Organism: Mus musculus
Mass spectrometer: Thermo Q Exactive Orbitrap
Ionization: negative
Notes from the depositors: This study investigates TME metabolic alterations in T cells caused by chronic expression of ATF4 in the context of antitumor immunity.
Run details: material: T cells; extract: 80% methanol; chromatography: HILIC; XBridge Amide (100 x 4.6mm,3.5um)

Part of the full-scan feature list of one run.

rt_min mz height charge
7.50 121.029 7.2e6 -
7.50 130.051 8.7e5 -
7.53 92.035 5.3e5 -
7.61 130.051 8.3e5 -
7.67 141.017 5.3e6 -
7.73 75.009 2.8e6 -
7.75 89.025 8.0e7 -
7.78 128.035 1.2e8 1
7.78 146.046 5.8e6 1
7.78 257.078 3.4e6 1
7.78 164.012 1.9e6 1
7.78 116.035 1.2e6 -
7.81 171.066 3.3e6 1
7.81 94.991 1.4e6 -
7.81 89.022 6.9e5 -
7.81 164.959 5.9e5 -
7.84 187.098 1.1e6 1
7.84 105.019 7.8e5 -
7.84 287.052 7.0e5 -
7.87 145.051 6.5e5 1
7.90 125.001 1.4e6 -
7.95 135.030 3.2e6 1
8.01 122.025 1.8e6 -
8.01 92.035 5.3e5 -
8.01 89.113 5.0e5 -
8.09 102.020 8.9e5 -
8.09 130.051 6.1e5 -
8.12 92.035 5.2e5 -
8.15 122.025 1.8e6 -
8.18 148.044 1.3e6 -
8.23 60.017 2.0e6 -
8.23 73.030 5.2e5 -
8.26 119.035 9.6e6 -
8.26 141.017 6.8e6 -
8.32 215.033 2.1e6 1
8.32 96.970 1.1e6 -
8.35 130.051 5.1e5 -
8.40 96.970 9.0e5 -
8.43 131.035 5.8e6 1
8.49 75.009 1.3e6 -
8.51 129.019 1.6e6 1
8.57 237.091 4.9e6 1
8.57 89.022 5.0e5 -
8.60 141.017 6.8e6 -
8.60 103.004 6.5e6 1
8.63 135.030 3.0e6 1
8.65 89.025 6.4e7 -
8.68 92.035 5.8e5 -
8.71 89.025 6.8e7 -
8.71 124.007 3.6e7 1
8.71 249.022 1.2e6 1
8.74 89.022 5.3e5 -
8.76 131.035 1.7e6 1
8.76 306.086 8.1e5 1
8.79 141.017 7.0e6 -
8.82 217.048 2.9e6 1
8.82 181.072 2.3e6 1
8.82 161.046 1.5e6 1
8.82 116.035 9.9e5 -
8.82 130.051 6.0e5 -
8.85 75.009 1.2e6 -
8.85 88.041 8.9e5 -
8.88 114.056 9.3e6 1
8.90 103.004 1.3e6 1
8.93 215.033 2.8e6 1
8.93 239.077 6.9e5 1
8.96 179.056 1.6e6 1
9.02 89.025 7.2e7 1
9.05 122.025 1.9e6 -
9.05 87.009 1.2e6 -
9.05 92.035 5.8e5 -
9.07 117.019 6.7e6 -
9.07 145.014 3.0e6 1
9.13 195.051 5.6e5 -
9.16 117.019 9.9e6 1
9.16 73.030 4.8e5 -
9.21 121.029 4.6e6 -
9.27 60.017 1.9e6 -
9.27 88.041 9.8e5 1
9.27 145.051 8.4e5 1
9.30 130.051 5.1e5 -
9.33 115.004 7.1e6 1
9.35 141.017 9.0e6 -
9.38 129.019 4.8e5 -
9.44 131.035 1.2e6 -
9.47 173.009 2.9e6 1
9.47 88.041 1.0e6 -
9.49 87.009 1.2e6 -
9.52 122.025 1.9e6 -
9.52 108.012 1.3e6 -
9.52 92.035 6.9e5 -
9.58 117.019 7.8e6 1
9.66 147.030 9.4e6 1
9.69 89.025 7.1e7 1
9.69 108.012 1.8e6 1
9.69 92.035 5.9e5 -
9.78 130.051 5.3e6 1
9.78 88.041 3.4e6 1
9.78 74.025 7.6e5 -
9.83 122.025 2.0e6 -
